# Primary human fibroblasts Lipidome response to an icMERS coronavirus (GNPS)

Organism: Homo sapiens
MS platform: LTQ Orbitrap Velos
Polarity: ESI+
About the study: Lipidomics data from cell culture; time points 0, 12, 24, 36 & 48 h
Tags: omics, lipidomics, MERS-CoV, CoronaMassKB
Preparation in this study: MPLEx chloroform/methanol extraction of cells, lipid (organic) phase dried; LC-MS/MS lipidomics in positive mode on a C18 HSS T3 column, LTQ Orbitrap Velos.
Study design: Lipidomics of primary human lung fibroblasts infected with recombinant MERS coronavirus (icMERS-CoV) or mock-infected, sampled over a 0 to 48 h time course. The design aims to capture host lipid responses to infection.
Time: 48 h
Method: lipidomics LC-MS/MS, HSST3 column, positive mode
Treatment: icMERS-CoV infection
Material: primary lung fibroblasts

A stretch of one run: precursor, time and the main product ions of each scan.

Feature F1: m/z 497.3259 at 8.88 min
mass|abundance
410.371|100
479.320|75
439.387|25
480.299|22
423.406|16
437.275|16
465.294|15
453.116|11
409.348|11
365.296|10
367.146|10
267.235|9
240.234|7
461.319|7
393.367|6
438.294|6
421.356|6
309.319|6
411.322|6
293.182|5
297.260|5
341.361|5
311.163|5
251.109|5
307.220|5
397.255|5
427.497|5
381.381|5
325.226|5
231.221|4
469.449|4
383.350|4
337.274|4
434.310|4
361.251|4
335.234|4

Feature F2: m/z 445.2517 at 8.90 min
mass|abundance
429.079|100
427.299|13
341.049|6
413.228|5
385.341|4
371.285|3
430.051|3
426.376|3
387.293|3
313.299|2
399.245|2
343.192|2
356.955|2
389.420|2
255.112|2
253.113|2
409.277|2
329.189|1
327.228|1
291.243|1
400.289|1
239.092|1
295.192|1
373.304|1

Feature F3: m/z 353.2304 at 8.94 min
mass|abundance
353.229|100
335.210|58
321.200|15
171.026|14
269.090|13
307.250|12
293.188|10
317.220|9
295.196|5
251.106|4
336.152|4
277.142|4
279.273|4
265.163|4
237.154|4
297.203|3
231.155|3
309.155|2
137.109|2
165.144|2
149.041|2
123.002|2
235.171|2
209.098|2
179.144|2
195.103|2
197.090|2
225.127|2
291.320|2
271.150|1
177.165|1
207.254|1
325.243|1
310.285|1
255.199|1
223.203|1

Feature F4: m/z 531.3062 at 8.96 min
mass|abundance
513.420|100
471.462|45
514.389|42
473.318|41
376.432|35
499.357|34
418.438|23
512.470|23
496.479|23
495.401|21
391.432|19
487.286|17
429.417|16
392.451|15
401.351|14
387.309|13
325.373|13
425.463|13
441.385|13
411.389|12
430.353|11
523.002|10
341.295|10
485.452|10
488.544|10
489.355|10
419.434|9
399.366|9
457.454|8
469.509|8
500.456|7
383.408|7
446.338|7
470.449|7
355.372|7
237.152|7

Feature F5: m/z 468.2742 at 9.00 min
mass|abundance
450.333|100
451.287|72
410.281|45
408.377|20
449.455|20
436.354|16
423.377|16
409.424|14
226.200|13
411.228|13
320.299|13
433.297|12
432.361|11
412.413|11
240.167|11
383.135|11
296.222|10
394.300|10
390.428|10
370.265|10
422.423|9
255.212|9
424.310|9
235.220|8
405.372|8
267.224|8
351.314|7
406.834|7
336.312|7
380.417|7
299.191|7
391.263|7
335.386|7
395.280|7
381.413|6
379.367|6

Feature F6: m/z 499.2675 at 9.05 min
mass|abundance
399.292|100
184.147|76
302.170|64
481.380|31
116.065|24
267.296|18
412.352|15
467.320|13
198.209|12
441.381|11
272.228|11
227.256|10
439.271|9
482.305|8
210.253|8
424.441|7
411.278|7
480.404|7
359.246|6
463.387|5
367.322|5
309.257|4
295.220|4
490.678|4
316.271|4
202.118|4
123.065|4
423.374|4
142.072|4
455.274|3
369.300|3
425.309|3
426.300|3
400.017|3
453.385|3
379.212|3

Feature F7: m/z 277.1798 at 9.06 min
mass|abundance
277.177|100
149.060|52
109.101|37
217.158|19
259.169|15
221.117|15
137.096|12
215.143|10
189.127|8
135.080|8
93.070|7
155.107|4
191.106|3
95.086|3
201.127|3
149.023|2
121.028|2
219.137|2
259.206|2
123.080|2
127.112|2
165.091|2
193.122|2
241.158|2
149.097|2
175.112|2
121.101|2
235.169|2
177.091|2
203.107|2
233.150|2
231.174|2
259.131|1
149.133|1
113.096|1
111.081|1

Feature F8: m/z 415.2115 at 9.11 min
mass|abundance
119.074|100
295.110|30
397.296|20
299.183|13
277.131|8
127.053|7
398.245|5
383.355|5
133.119|5
279.173|5
355.334|4
315.256|4
341.299|4
91.058|3
371.357|3
247.112|3
357.179|3
199.094|2
327.110|2
283.265|2
151.088|2
379.344|2
225.170|2
259.201|2
313.247|2
351.325|2
297.168|2
342.784|2
145.013|2
229.127|2
369.357|1
217.153|1
239.124|1
359.330|1
237.104|1
253.259|1

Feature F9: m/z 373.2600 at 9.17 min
mass|abundance
317.183|100
355.284|31
356.314|16
357.273|9
341.237|6
313.261|5
271.243|4
316.340|4
318.020|3
337.322|3
315.256|3
255.203|3
327.298|3
289.283|3
299.208|3
331.329|2
328.301|2
326.335|2
263.155|2
267.134|2
285.279|2
241.227|2
343.764|2
258.177|2
225.216|1
338.372|1
303.284|1
310.178|1
187.186|1
206.205|1
243.245|1
297.269|1
251.245|1
329.312|1
284.300|1
345.304|1

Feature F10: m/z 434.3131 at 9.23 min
mass|abundance
376.259|100
115.075|90
129.091|78
416.290|75
350.243|61
334.201|18
184.169|14
334.728|14
249.160|13
98.984|13
123.116|9
233.117|5
97.064|5
149.058|4
333.133|4
349.747|4
99.024|4
412.238|4
156.175|3
100.076|3
269.930|3
419.501|3
187.162|3
156.867|3

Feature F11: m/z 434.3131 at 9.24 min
mass|abundance
416.365|100
417.307|91
376.277|35
357.229|6
384.736|5
389.250|5
243.214|4
415.416|4
184.149|4
322.922|3
374.298|3
402.271|3
371.373|3
320.967|2
322.035|2
350.395|2
388.349|2
399.299|2
210.082|2
129.157|2
378.290|2
333.279|2
377.426|2
360.284|1
209.070|1
425.774|1
324.006|1
265.327|1
398.353|1
332.409|1
419.316|1
387.238|1

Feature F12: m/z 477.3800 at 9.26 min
mass|abundance
102.093|100
439.371|75
390.314|49
376.317|47
459.372|38
460.293|37
441.383|19
419.275|14
364.383|9
440.408|8
417.390|6
445.283|5
421.199|5
403.223|5
375.321|5
365.328|4
337.349|4
377.218|4
431.357|4
389.404|3
442.282|3
250.229|3
358.992|3
349.298|3
433.361|3
468.859|3
388.284|3
305.227|2
432.430|2
401.333|2
387.248|2
345.250|2
335.250|2
378.301|2
420.428|2
414.243|2

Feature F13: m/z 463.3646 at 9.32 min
mass|abundance
376.259|100
407.101|38
275.007|13
351.039|11
463.360|8
446.172|4
460.722|3
177.029|2
91.054|2
405.243|2
302.177|2
309.280|2
257.151|2
259.214|2
404.383|2
277.293|2
190.984|2
175.983|2
107.890|2
104.055|2
206.233|1
374.168|1

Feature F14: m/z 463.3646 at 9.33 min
mass|abundance
376.317|100
407.151|49
445.350|19
446.224|18
405.386|5
403.331|4
431.307|4
390.392|3
377.221|3
404.356|2
427.425|2
375.435|2
417.410|2
454.882|2
444.290|2
407.915|2
387.352|1
418.313|1
359.192|1

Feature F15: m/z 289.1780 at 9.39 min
mass|abundance
271.214|100
259.191|65
229.214|27
261.255|21
243.199|20
149.176|19
233.072|17
272.195|16
231.233|15
245.264|13
106.124|12
247.156|10
257.144|9
215.131|9
270.293|9
219.135|8
260.160|7
189.184|7
253.219|6
228.290|6
171.192|5
203.202|5
177.231|5
205.160|5
191.143|5
161.140|4
201.166|4
217.204|4
135.152|3
165.217|3
147.163|3
221.259|3
159.194|3
207.159|3
151.160|2
190.141|2

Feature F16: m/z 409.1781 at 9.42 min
mass|abundance
392.305|100
327.217|60
336.225|57
391.378|41
349.153|14
326.268|13
390.336|13
308.337|8
374.416|7
377.324|7
363.365|6
140.155|5
307.335|5
243.189|5
373.308|5
335.362|5
321.267|4
351.317|4
279.267|4
309.309|4
235.292|3
393.299|3
324.228|3
293.344|3
353.344|3
297.292|3
379.366|3
337.261|2
249.153|2
295.294|2
255.166|2
352.321|2
291.320|2
367.351|2
219.205|2
331.178|2

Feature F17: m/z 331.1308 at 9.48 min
mass|abundance
275.127|100
175.049|54
231.109|42
313.207|30
277.307|8
227.029|7
209.131|6
181.054|6
83.117|6
196.160|6
295.303|5
314.353|5
253.101|4
271.216|4
303.242|4
299.273|4
101.128|4
273.210|4
301.233|3
247.211|3
255.120|3
275.939|3
285.220|3
203.199|3
149.108|3
289.280|3
243.136|2
257.243|2
296.308|2
177.209|2
283.241|1
200.205|1
245.210|1
278.296|1
229.246|1
235.275|1

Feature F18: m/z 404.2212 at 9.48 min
mass|abundance
376.259|100
292.201|27
333.239|24
251.161|20
302.186|12
386.277|11
154.086|9
320.197|9
332.162|8
320.159|7
334.244|5
115.075|5
121.101|4
149.060|3
344.278|3
97.065|3
98.096|3
233.116|3
252.165|3
343.273|2
140.143|2
106.900|2
307.236|2
204.137|2
111.081|2
361.199|2
306.181|2
99.080|2
123.081|2
113.060|2
198.143|2
151.022|2
329.175|2
137.059|2
399.318|2
318.174|2

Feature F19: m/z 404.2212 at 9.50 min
mass|abundance
376.316|100
386.329|15
387.252|14
302.247|8
333.352|3
332.295|3
377.131|2
320.343|2
372.414|2
341.376|2
344.281|1
292.287|1
368.389|1
369.297|1
251.250|1
359.178|1
385.403|1

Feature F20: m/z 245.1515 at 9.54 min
mass|abundance
227.128|100
217.228|50
203.140|42
189.148|39
187.117|38
213.207|34
175.137|31
149.075|19
161.149|13
228.256|12
171.177|10
147.116|9
185.019|8
179.160|8
199.193|7
157.156|7
209.164|6
158.996|6
153.048|5
151.125|5
214.193|5
135.120|5
173.200|4
167.068|4
97.070|4
217.851|4
202.002|3
121.124|3
226.186|3
143.087|3
182.116|2
69.086|2
109.060|2
175.971|2
204.065|2
132.072|2

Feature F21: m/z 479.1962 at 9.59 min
mass|abundance
423.200|100
392.327|53
447.286|20
461.360|18
444.369|9
440.457|9
462.351|6
460.456|6
102.113|6
421.337|5
367.083|4
419.170|4
441.434|4
391.242|3
424.202|3
443.376|3
433.284|2
377.415|2
376.363|2
193.106|2
434.431|2
103.104|2
420.200|2
446.546|2
369.365|1
449.399|1
393.276|1
405.266|1
403.409|1
283.337|1
163.175|1
470.210|1
435.362|1
347.271|1
416.355|1
378.327|1

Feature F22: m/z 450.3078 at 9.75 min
mass|abundance
392.254|100
308.196|58
374.243|37
377.262|36
376.256|3
181.095|3
99.044|3
366.166|2
233.788|2
123.968|2
414.305|2
195.135|2
180.922|2
121.100|2
110.075|2
201.058|2

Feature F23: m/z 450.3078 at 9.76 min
mass|abundance
392.316|100
376.316|22
377.316|11
432.395|11
433.392|6
405.326|5
391.366|3
431.458|2
415.430|2
404.471|2
390.318|2
393.145|2
418.406|1
414.378|1
389.397|1

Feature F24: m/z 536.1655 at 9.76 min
mass|abundance
299.061|100
281.051|59
149.045|50
415.036|45
344.976|19
359.028|17
167.055|15
223.063|10
221.084|9
341.017|8
239.095|7
326.965|5
225.042|3
503.107|3
355.068|3
147.066|2
468.161|2
411.097|2
297.082|2
412.099|1
283.029|1
467.162|1
144.138|1

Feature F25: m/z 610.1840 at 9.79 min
mass|abundance
355.069|100
285.009|27
221.084|25
299.061|22
239.094|17
149.045|16
281.051|12
400.984|10
415.036|9
418.995|8
167.055|5
344.976|5
266.999|3
489.055|3
225.042|3
373.081|2
326.965|1
359.028|1
339.038|1

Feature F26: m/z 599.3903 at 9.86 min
mass|abundance
298.205|100
499.387|80
184.183|55
216.120|50
467.416|35
302.222|24
385.328|22
459.345|10
166.139|3
298.987|3
159.054|3
581.382|3
242.229|2
202.107|2
327.280|2
424.415|2
367.355|2
385.944|2
416.323|2
543.479|1
500.440|1
217.055|1
468.339|1

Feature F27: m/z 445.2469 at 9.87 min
mass|abundance
429.140|100
427.304|20
428.441|11
385.102|8
387.308|7
341.205|6
426.400|6
413.316|5
429.974|4
409.434|4
313.253|3
400.245|3
410.441|3
399.354|2
255.208|2
371.401|2
277.217|2
369.310|2
329.401|2
217.242|2
357.113|2
361.288|2
386.135|2
230.148|2
411.357|2
191.156|2
295.219|2
225.155|2
342.254|1
381.263|1
223.156|1
339.316|1
388.335|1
397.394|1
416.303|1
401.197|1

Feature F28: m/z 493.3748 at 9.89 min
mass|abundance
392.273|100
102.103|57
380.259|31
475.332|18
381.223|16
435.362|14
476.327|12
118.047|7
433.346|7
461.226|5
474.464|4
447.337|4
261.137|3
449.331|3
417.329|3
363.294|3
338.342|3
406.288|3
393.225|3
457.330|2
477.368|2
434.514|2
405.277|2
253.202|2
419.349|2
465.296|2
391.371|2
431.425|2
458.328|2
381.872|1
333.133|1
339.297|1
345.346|1
437.255|1
263.226|1
373.265|1

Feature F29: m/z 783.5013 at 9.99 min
mass|abundance
392.329|100
765.457|41
766.491|32
723.589|21
374.307|15
725.571|15
397.312|15
751.521|14
739.337|13
747.668|9
709.381|8
748.516|8
759.095|7
724.894|7
672.588|7
761.548|7
721.117|7
533.217|7
393.380|7
653.649|6
707.619|6
665.591|6
689.346|6
583.417|6
603.521|6
666.370|6
198.228|6
764.810|6
453.339|5
594.623|5
551.469|5
387.207|5
495.476|5
686.679|5
722.832|5
311.270|5

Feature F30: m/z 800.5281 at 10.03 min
mass|abundance
782.644|100
713.613|95
615.788|83
768.425|55
737.149|50
783.642|46
715.390|41
740.399|40
385.271|30
684.943|30
417.364|27
770.453|26
764.622|25
685.961|24
747.696|24
597.630|22
461.195|20
710.490|20
765.543|20
604.365|20
499.336|18
739.070|18
556.339|18
603.552|17
743.223|17
312.907|16
769.405|16
558.492|16
628.515|16
624.675|16
368.182|16
657.361|16
642.415|16
778.524|15
370.243|15
605.682|15

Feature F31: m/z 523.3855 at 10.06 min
mass|abundance
132.117|100
505.326|46
463.279|15
506.323|12
465.424|12
392.313|10
491.432|10
436.388|9
514.977|6
394.444|5
393.353|5
477.465|4
487.479|4
449.403|4
407.353|3
279.224|3
433.451|3
263.039|3
410.458|2
445.506|2
479.393|2
461.320|2
478.666|2
405.366|2
459.521|2
351.405|2
507.137|2
435.461|2
451.359|2
365.401|2
504.278|2
421.385|2
489.582|2
411.273|2
423.270|2
369.427|2

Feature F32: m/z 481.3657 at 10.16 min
mass|abundance
393.312|100
394.301|91
392.239|23
463.341|15
421.273|6
462.431|4
423.359|4
345.241|4
449.407|3
351.293|2
349.335|2
425.262|2
407.368|2
424.124|2
363.341|2
435.345|1
419.354|1
464.390|1
376.291|1
446.487|1
365.277|1
209.254|1
281.151|1
337.329|1
295.255|1
417.441|1
379.214|1
439.228|1

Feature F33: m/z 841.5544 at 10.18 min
mass|abundance
656.755|100
823.456|28
809.537|18
655.701|14
824.525|11
781.373|10
805.360|8
798.081|8
765.405|8
711.224|6
553.216|5
763.313|5
511.389|5
806.748|5
609.501|5
561.471|4
714.239|4
709.475|4
819.157|4
654.657|4
529.339|4
513.426|4
575.431|4
783.518|3
551.316|3
463.241|3
450.305|3
743.998|3
410.139|3
557.243|3
633.668|3
421.230|3
568.846|3
623.533|3
579.313|3
796.928|3

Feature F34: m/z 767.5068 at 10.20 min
mass|abundance
392.321|100
749.703|75
750.583|55
669.616|50
709.568|45
467.310|44
707.502|29
376.273|24
668.663|23
735.726|23
691.531|15
585.560|15
723.355|14
590.655|12
385.442|12
731.487|10
724.587|10
463.436|9
374.238|8
479.343|8
665.364|8
409.231|8
327.262|8
491.384|8
551.266|7
563.390|7
698.058|7
560.950|7
593.392|7
635.409|7
513.344|6
503.304|6
587.152|6
732.663|6
623.475|6
439.512|6

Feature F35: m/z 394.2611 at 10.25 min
mass|abundance
310.202|100
376.249|60
309.199|49
394.262|38
308.197|9
106.900|4
312.378|4
178.123|4
103.066|4
392.348|4
106.861|4
149.874|4
237.767|3
91.083|3
147.944|3
213.089|3
309.801|3

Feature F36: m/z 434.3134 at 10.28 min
mass|abundance
417.291|100
350.310|52
416.361|48
376.301|37
425.914|33
392.369|26
319.382|19
323.061|16
374.359|15
389.314|12
402.269|11
322.067|10
321.108|8
166.156|7
415.453|7
364.239|6
399.212|6
165.189|5
388.341|5
398.362|5
325.012|4
425.252|4
385.155|4
390.239|4
378.293|4
360.345|4
377.281|3
349.239|3
353.382|3
417.975|3
371.174|3
233.163|3
332.336|3
324.054|3
363.054|2
396.364|2

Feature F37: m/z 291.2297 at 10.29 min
mass|abundance
221.162|100
273.171|11
207.138|2
235.122|2
274.068|1
123.150|1
169.011|1
234.126|1
233.232|1
149.088|1

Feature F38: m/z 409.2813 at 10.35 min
mass|abundance
149.060|100
123.081|84
255.156|79
357.281|74
96.080|70
326.161|60
188.150|59
195.135|56
119.041|49
195.087|48

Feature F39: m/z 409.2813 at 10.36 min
mass|abundance
391.326|100
392.357|53
363.373|13
349.338|12
377.393|10
351.318|9
373.442|6
255.222|6
321.287|5
309.372|4
311.378|4
350.257|4
346.294|3
274.314|3
364.100|3
331.406|3
171.193|3
291.257|3
224.103|3
237.210|2
251.210|2
246.260|2
357.425|2
245.283|2
347.321|2
213.887|2
125.140|2
337.212|2
207.855|2
221.207|2
202.138|2
233.182|2
325.259|2
169.042|2
308.208|2
307.247|2

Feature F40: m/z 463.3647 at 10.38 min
mass|abundance
376.278|100
446.184|49
445.333|39
407.146|19
405.302|9
403.350|8
444.387|6
427.399|5
431.356|5
387.334|4
375.463|4
406.258|4
389.403|3
419.290|3
363.288|3
377.202|3
448.251|3
400.366|3
401.387|2
345.248|2
391.389|2
417.340|2
347.243|2
392.355|2
311.366|2
435.318|2
447.112|2
333.273|2
265.252|2
313.120|2
421.405|1
365.200|1
299.194|1
402.386|1
404.253|1
461.725|1
